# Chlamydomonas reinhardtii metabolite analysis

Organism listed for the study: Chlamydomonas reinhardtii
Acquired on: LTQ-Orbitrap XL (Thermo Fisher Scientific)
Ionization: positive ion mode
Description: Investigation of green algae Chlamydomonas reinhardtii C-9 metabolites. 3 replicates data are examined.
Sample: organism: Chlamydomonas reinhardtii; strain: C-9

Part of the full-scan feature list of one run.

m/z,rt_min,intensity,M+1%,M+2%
810.3275,3.01,4.0e4,55,-
1449.1172,3.01,4.0e4,-,-
609.2456,3.01,3.8e4,-,-
310.0091,3.01,3.6e4,-,-
327.1787,3.01,3.4e4,-,-
810.5412,3.01,3.2e4,-,-
810.5248,3.01,3.1e4,-,-
567.2530,3.01,3.0e4,103,-
788.4068,3.01,3.0e4,-,-
1283.6434,3.01,2.9e4,-,-
1123.7215,3.05,4.2e4,-,-
235.1763,3.09,3.8e4,-,-
892.8737,3.13,3.2e4,-,-
555.9359,3.13,3.0e4,-,-
810.3870,3.20,1.6e5,-,-
820.9019,3.20,3.1e4,-,-
609.2608,3.24,6.1e4,-,-
1290.6365,3.27,3.2e4,-,-
415.9492,3.35,9.9e4,-,-
867.9371,3.35,4.0e4,-,-
920.1576,3.35,3.7e4,87,-
810.4502,3.43,1.8e5,88,-
810.4796,3.43,9.0e4,79,-
810.3516,3.43,8.2e4,-,-
810.9675,3.43,6.8e4,-,-
839.8905,3.43,6.0e4,-,-
610.2674,3.43,5.3e4,-,-
609.3265,3.43,5.2e4,-,-
803.4035,3.43,5.1e4,-,-
310.9950,3.43,4.3e4,-,-
810.5079,3.43,4.3e4,133,-
1197.5900,3.43,3.9e4,-,-
610.3016,3.43,3.9e4,-,-
609.2345,3.43,3.6e4,-,-
236.1777,3.43,3.5e4,-,-
1128.6034,3.43,3.4e4,-,-
1335.8712,3.43,3.1e4,-,-
811.4690,3.50,3.3e4,-,-
563.3398,3.54,9.1e4,-,-
609.3133,3.58,4.1e4,-,-
411.4423,3.58,3.4e4,-,-
810.4626,3.62,7.9e4,-,-
567.2532,3.62,3.7e4,-,-
881.3826,3.62,3.3e4,-,-
811.3898,3.69,8.9e4,-,-
609.2538,3.69,7.5e4,-,-
420.9404,3.69,3.9e4,-,-
820.9025,3.69,3.7e4,-,-
1354.2528,3.69,3.1e4,-,-
810.8877,3.84,1.4e5,-,-
609.2625,3.84,1.2e5,-,-
310.0060,3.84,1.0e5,-,-
810.8649,3.84,6.6e4,-,-
309.9901,3.84,6.6e4,-,-
308.0083,3.84,6.4e4,-,-
312.0034,3.84,4.6e4,-,-
571.8297,3.84,4.5e4,-,-
1024.4325,3.84,3.7e4,101,-
811.9492,3.84,3.6e4,-,-
610.3055,3.84,3.3e4,-,-
410.9408,3.88,6.5e4,-,-
608.2711,3.92,4.5e4,-,-
609.3030,3.95,9.9e4,-,-
307.9916,3.95,7.2e4,-,-
1123.7188,3.95,6.1e4,-,-
554.5988,3.95,4.7e4,-,-
424.9350,3.95,4.5e4,-,-
572.5788,3.95,4.2e4,95,-
235.1852,3.95,4.1e4,-,-
886.8857,3.95,3.8e4,-,-
821.8694,3.95,3.5e4,-,-
810.3109,3.95,3.2e4,63,-
1332.5503,3.95,3.0e4,-,-
939.3737,3.99,3.3e4,-,-
1447.1143,4.03,5.3e4,-,-
498.2479,4.03,3.4e4,-,-
788.9106,4.03,3.4e4,59,-
1448.7853,4.06,6.8e4,-,-
1620.1566,4.06,5.9e4,-,-
1911.6045,4.06,4.9e4,-,-
680.3200,4.06,3.4e4,-,-
1665.8992,4.06,3.0e4,-,-
810.3565,4.10,5.2e4,102,-
312.0034,4.10,3.4e4,-,-
811.4780,4.10,3.0e4,-,-
810.3608,4.21,6.5e4,44,-
609.2478,4.21,3.4e4,-,-
810.5077,4.21,3.0e4,-,-
810.9860,4.24,5.0e4,-,-
412.2043,4.24,4.9e4,-,-
810.8092,4.24,3.3e4,-,-
1283.6437,4.28,3.4e4,-,-
377.0412,4.32,1.4e5,-,-
1620.4910,4.32,7.4e4,-,-
810.9972,4.32,4.1e4,-,-
823.9100,4.39,4.2e4,-,-
1283.3105,4.39,3.4e4,-,-
843.3866,4.39,3.0e4,-,-
1912.1055,4.51,8.5e4,-,-
411.1918,4.51,6.5e4,-,-
